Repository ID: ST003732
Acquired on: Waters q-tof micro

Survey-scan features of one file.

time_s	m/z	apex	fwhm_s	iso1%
235	754.515	2.3e3	2	-
235	590.524	1.9e3	6	-
235	871.566	7.8e3	4	-
235	702.546	2.2e3	4	-
235	747.518	1.9e3	2	-
235	713.522	1.5e3	3	-
235	611.539	8.6e3	4	47
235	702.481	4.3e3	2	41
235	840.555	3.7e3	1	53
235	704.515	3.2e3	4	-
235	708.553	2.0e3	1	-
235	666.635	1.7e3	3	-
236	715.571	8.8e3	4	47
236	817.556	5.2e3	4	-
236	716.572	5.0e3	3	29
236	688.529	2.8e3	4	-
236	760.564	1.5e3	2	-
236	589.545	1.4e3	2	-
236	831.695	1.4e3	4	-
236	816.558	9.9e3	3	47
236	849.551	1.8e3	5	-
236	365.305	2.1e3	2	-
236	834.521	2.9e3	2	63
236	782.492	2.5e3	4	44
236	788.572	1.9e3	1	-
236	774.556	1.6e3	3	-
237	760.511	3.5e3	6	-
237	823.541	1.8e3	4	-
237	743.543	1.7e3	3	-
237	1199.773	7.4e3	2	-
237	725.558	7.1e3	3	41
237	823.513	2.7e3	2	-
237	802.577	2.0e3	3	71
237	734.568	8.2e3	3	41
237	786.513	4.3e3	5	-
237	861.561	2.0e3	2	-
237	847.518	1.9e3	2	-
238	728.527	4.1e3	2	-
238	338.342	3.1e3	31	21
238	1198.836	2.1e3	2	-
238	729.520	1.9e3	2	-
238	761.513	1.9e3	4	-
238	763.532	1.7e3	3	-
238	702.546	1.6e3	2	-
238	689.494	1.4e3	3	-
238	563.503	6.3e3	3	44
238	776.554	6.2e3	3	-
238	712.525	4.7e3	4	38
238	836.542	3.4e3	4	-
238	623.503	2.6e3	5	-
238	861.539	2.3e3	2	71
238	830.680	2.0e3	3	-
238	722.570	1.4e3	2	-
238	899.562	2.2e3	4	-
238	770.553	2.2e3	2	-
238	726.545	3.0e3	1	-
238	623.395	2.1e3	2	-
238	806.868	1.6e3	1	-
238	654.548	1.5e3	1	-
238	806.490	1.5e3	1	84
238	821.512	1.4e3	2	-
238	792.586	1.1e4	4	44
238	829.677	4.1e3	4	-
238	788.548	3.8e3	1	49
238	636.495	2.6e3	3	-
238	754.541	2.5e3	3	-
238	777.522	1.5e3	2	-
240	928.591	8.7e3	3	57
240	772.528	8.6e3	3	46
240	714.542	1.1e4	2	-
240	933.546	7.7e3	2	40
240	814.542	6.3e3	4	75
240	777.608	5.4e3	2	-
240	778.611	4.6e3	3	-
240	786.576	2.9e3	4	-
240	590.520	1.6e3	5	-
240	760.582	9.1e3	3	50
240	742.536	3.3e3	4	-
240	846.532	8.0e3	5	-
240	935.560	4.9e3	3	47
240	667.642	1.6e3	2	-
241	896.541	7.0e3	6	60
241	807.025	4.8e3	2	-
241	864.623	4.2e3	4	48
241	821.522	2.3e3	6	52
241	161.132	1.5e3	9	-
241	795.505	1.4e3	4	-
241	908.614	3.2e3	3	-
241	696.497	9.9e3	3	53
241	494.566	5.3e3	2	38
241	666.637	2.8e3	4	-
241	768.483	2.4e3	4	-
241	812.554	1.7e3	2	-
241	922.556	4.6e3	6	-
241	767.534	3.9e3	2	-
241	774.562	1.8e3	2	-
241	912.513	1.7e3	2	-
242	812.540	1.6e3	1	-
242	872.544	4.6e3	9	-
242	817.548	2.4e3	3	-
242	782.490	1.7e3	6	-
242	715.536	2.6e3	2	-
242	787.544	1.9e3	2	-
242	803.620	2.3e3	4	-
243	768.496	4.4e3	3	30
243	923.560	2.9e3	5	34
243	791.556	1.1e4	2	-
243	913.578	1.0e4	6	55
243	930.606	6.9e3	3	57
243	747.562	5.1e3	4	-
243	773.572	3.5e3	5	-
243	878.573	3.4e3	3	-
243	774.547	2.1e3	2	-
243	750.543	1.5e3	3	-
243	1181.759	1.5e3	2	-
243	832.847	1.4e3	4	-
243	890.634	2.7e3	5	58
243	734.508	1.9e3	4	30
243	861.549	6.9e3	3	71
243	692.543	2.5e3	2	-
243	615.536	2.3e3	3	-
243	728.573	1.9e3	2	-
243	846.592	4.1e3	2	-
243	847.539	3.5e3	11	-
243	794.501	3.4e3	4	51
243	726.509	2.8e3	2	-
243	676.491	2.5e3	3	-
243	760.526	2.2e3	2	50
243	773.525	1.9e3	3	-
243	879.574	1.6e3	2	-
243	769.496	1.5e3	3	-
243	891.635	1.4e3	2	-
244	589.524	1.9e3	3	-
244	754.579	1.8e3	1	-
244	882.590	1.5e3	3	-
244	831.570	9.9e3	10	-
244	556.531	6.1e3	2	40
244	668.545	4.2e3	3	39
244	686.557	3.8e3	2	-
244	822.592	3.0e3	4	-
244	768.582	2.2e3	2	-
244	599.507	1.5e3	3	-
244	676.531	1.5e3	4	-
244	743.582	2.9e3	3	-
244	846.616	2.6e3	2	51
244	787.529	1.7e3	4	-
244	803.637	1.4e3	2	-
244	792.547	1.1e4	3	-
244	754.524	3.9e3	3	-
244	729.539	2.2e3	2	-
244	686.541	1.9e3	2	-
244	800.555	1.8e3	3	61
244	719.598	3.2e3	1	-
244	712.527	3.1e3	3	31
244	836.610	2.8e3	1	-
244	817.558	2.7e3	5	-
244	819.605	2.6e3	3	-
244	831.692	1.7e3	3	-
245	805.557	1.2e4	9	-
245	794.505	4.1e3	3	-
245	837.542	2.2e3	1	-
245	842.570	2.2e3	6	-
245	712.517	1.8e3	2	55
245	728.548	3.4e3	2	56
245	793.548	5.8e3	3	-
245	818.599	4.9e3	5	-
245	767.527	3.1e3	2	-
245	607.390	2.2e3	2	42
245	750.596	1.5e3	3	52
245	338.342	2.9e3	8	-
245	840.610	2.0e3	1	-
245	798.555	1.7e3	1	-
246	738.538	5.3e3	3	47
246	715.574	2.2e3	4	-
246	788.546	2.0e3	2	-
246	796.509	1.4e3	4	65
246	821.524	3.1e3	5	-
246	848.540	2.0e3	5	-
246	808.504	1.8e3	5	-
246	766.531	7.5e3	2	-
246	605.316	5.6e3	2	34
246	762.600	5.4e3	4	46
246	708.264	5.1e3	2	41
246	846.603	2.4e3	2	-
246	743.577	7.2e3	6	-
246	713.554	3.4e3	3	-
246	861.604	3.1e3	4	-
246	760.578	2.9e3	4	-
246	897.560	2.0e3	3	-
246	622.481	1.7e3	2	-
246	871.560	1.6e3	3	-
246	822.516	1.5e3	5	-
246	688.524	2.5e3	2	-
247	880.587	8.7e3	10	58
247	654.558	2.8e3	2	-
247	191.179	1.7e3	3	-
247	409.382	2.9e3	2	34
247	750.562	3.7e3	2	-
247	848.543	1.6e3	2	-
247	898.556	2.7e3	11	70
247	873.552	1.5e3	2	-
247	678.542	3.8e3	4	-
247	860.534	1.9e3	5	49
247	781.556	1.9e3	2	-
247	859.517	1.7e3	1	-
248	736.515	2.3e3	2	33
248	817.588	1.6e3	2	-
248	838.554	8.7e3	5	30
248	586.442	6.2e3	2	39
248	750.550	4.2e3	2	-
248	885.546	2.6e3	3	-
248	551.503	2.4e3	2	-
248	822.590	2.3e3	3	-
248	813.543	2.1e3	3	-
248	819.587	1.8e3	2	-
248	544.455	1.5e3	2	43
248	814.571	5.5e3	4	49
248	586.438	5.4e3	2	45
248	847.552	4.2e3	3	-
248	778.581	3.3e3	3	-
248	795.585	3.2e3	2	-
248	615.533	2.7e3	4	47
248	774.543	2.7e3	3	61
248	857.584	2.7e3	2	-
248	770.496	2.2e3	3	48
249	676.527	3.8e3	3	41
249	859.525	1.8e3	3	-
249	752.555	9.0e3	2	51
249	812.521	7.2e3	2	54
249	786.507	6.4e3	2	46
249	744.486	3.6e3	3	34
249	760.525	3.6e3	3	48
249	776.577	3.1e3	3	-
249	812.611	2.2e3	2	38
249	623.502	7.8e3	2	39
249	649.521	6.8e3	3	50
249	793.540	4.0e3	4	-
250	930.608	8.9e3	3	59
250	865.571	3.0e3	5	-
250	925.523	1.9e3	3	-
250	816.554	6.4e3	3	56
250	583.324	3.0e3	3	-
250	842.574	2.1e3	3	-
250	269.228	1.4e3	2	-
250	341.305	3.7e3	3	-
250	707.170	4.7e3	2	-
250	707.033	4.3e3	1	-
250	707.323	1.9e3	2	-
251	767.528	2.3e3	2	-
251	813.522	1.6e3	2	-
251	688.491	1.6e3	2	-
251	710.550	4.9e3	3	-
251	649.514	3.7e3	2	-
251	862.627	8.1e3	3	37
251	844.611	2.4e3	2	-
251	705.350	4.1e3	2	-
252	704.636	5.4e3	2	-
252	685.565	3.3e3	2	50
252	704.355	3.0e3	2	-
252	704.497	2.5e3	2	158
252	371.264	1.6e3	3	66
252	702.518	2.4e3	2	-
252	641.551	1.6e3	6	-
252	804.553	7.6e3	4	57
252	492.478	5.0e3	3	49
252	690.543	3.3e3	3	-
252	786.582	5.0e3	3	17
252	782.862	2.5e3	2	-
252	885.630	2.2e3	2	-
252	782.827	1.5e3	2	-
252	847.605	1.5e3	2	34
253	715.515	1.5e3	2	-
253	733.617	5.0e3	3	-
253	714.500	2.5e3	3	-
253	732.240	1.5e3	3	-
253	909.542	1.7e3	4	-
253	734.353	8.6e3	1	-
253	734.155	1.4e3	2	116
254	733.351	2.9e3	2	131
254	858.592	1.5e3	2	-
254	752.523	2.5e3	3	44
254	830.567	9.9e3	5	46
254	716.558	9.8e3	6	53
255	745.556	2.0e3	4	-
255	733.477	1.7e3	6	-
255	771.586	3.5e3	2	-
255	774.532	1.7e3	2	-
255	763.581	1.5e3	3	-
255	760.389	1.8e3	2	-
255	759.821	1.6e3	2	-
255	748.529	1.1e4	6	-
255	793.583	6.4e3	3	-
255	759.082	5.9e3	2	-
255	759.229	4.1e3	2	-
255	856.584	2.0e3	2	-
255	758.363	1.8e3	3	-
255	794.570	1.5e3	1	-
255	551.504	8.5e3	3	38
255	768.578	6.2e3	3	-
255	536.504	5.4e3	3	40
255	743.575	3.7e3	3	-
255	839.550	1.6e3	2	-
256	768.608	2.0e3	1	-
256	725.554	4.7e3	3	-
256	339.290	2.3e3	3	-
256	752.533	2.3e3	3	-
256	796.518	4.3e3	8	-
256	890.579	2.6e3	5	26
256	756.548	9.7e3	7	37
256	630.553	5.7e3	5	25
256	862.637	2.2e3	2	-
256	758.632	5.6e3	10	-
256	797.534	3.2e3	3	-
256	813.551	2.1e3	3	48
256	823.598	1.5e3	1	-
257	771.519	9.1e3	3	44
257	885.544	1.5e3	2	-
257	732.421	1.5e3	2	-
257	770.508	7.5e3	4	-
257	858.600	2.9e3	4	61
257	774.543	2.7e3	3	-
257	856.579	2.4e3	5	-
257	718.569	2.4e3	2	-
257	702.539	2.3e3	2	-
257	865.562	1.6e3	4	-
257	806.577	5.7e3	1	-
257	605.541	4.2e3	12	-
257	743.571	3.0e3	2	-
257	769.596	2.1e3	1	-
257	848.536	1.8e3	4	49
257	714.540	6.4e3	2	47
257	812.541	3.3e3	8	-
257	788.552	3.2e3	2	60
257	1133.826	1.9e3	3	101
257	776.553	1.7e3	3	64
257	759.495	1.4e3	2	-
258	725.540	3.3e3	3	-
258	661.526	3.0e3	3	-
258	1133.812	2.5e3	3	79
258	881.580	1.6e3	2	-
258	840.584	1.5e3	1	-
258	884.617	7.7e3	3	63
258	818.559	2.1e3	2	-
258	823.528	1.4e3	3	47
258	846.600	1.0e4	3	59
258	763.533	3.6e3	1	-
258	718.545	2.6e3	1	-
258	639.568	2.4e3	3	-
258	1146.325	2.3e3	6	99
258	724.524	3.6e3	3	-
258	768.586	3.6e3	2	-
258	1133.311	2.2e3	2	-
258	899.601	2.2e3	2	60
258	798.524	1.8e3	5	-
259	904.596	1.8e3	1	-
259	613.557	1.7e3	3	39
259	732.384	1.5e3	3	-
259	732.615	6.4e3	8	-
259	733.057	5.6e3	4	-
259	733.202	4.3e3	4	-
259	1146.827	2.9e3	5	-
259	640.581	2.8e3	3	-
259	840.559	1.7e3	4	-
259	598.486	5.8e3	2	53
259	733.992	2.6e3	4	-
259	732.926	2.1e3	4	-
259	733.841	1.8e3	4	-
259	342.247	1.5e3	3	-
259	710.512	1.0e4	3	47
259	759.083	8.7e3	3	-
259	759.229	6.4e3	2	16
259	737.529	4.6e3	3	-
259	615.535	4.6e3	3	41
259	1159.834	2.4e3	4	87
259	875.574	1.9e3	3	-
259	759.873	1.9e3	3	-
260	760.389	2.2e3	3	-
260	759.382	1.8e3	3	-
260	664.493	7.3e3	3	37
261	759.731	1.6e3	4	44
261	875.563	1.4e3	3	62
261	842.569	2.7e3	3	-
261	816.620	1.7e3	3	-
261	736.577	8.5e3	3	-
261	651.535	6.6e3	5	47
261	778.541	4.6e3	4	49
261	785.037	3.7e3	2	-
261	641.547	2.0e3	3	-
262	627.530	6.4e3	4	-
262	816.558	2.8e3	1	35
262	641.555	1.7e3	2	-
262	863.561	1.5e3	3	-
262	830.579	1.4e3	1	-
262	652.528	1.9e3	2	-
262	814.562	9.7e3	3	-
262	840.575	4.2e3	4	37
263	549.488	1.2e4	3	46
263	791.540	2.2e3	3	-
263	804.488	1.5e3	3	-
263	712.489	2.9e3	3	43
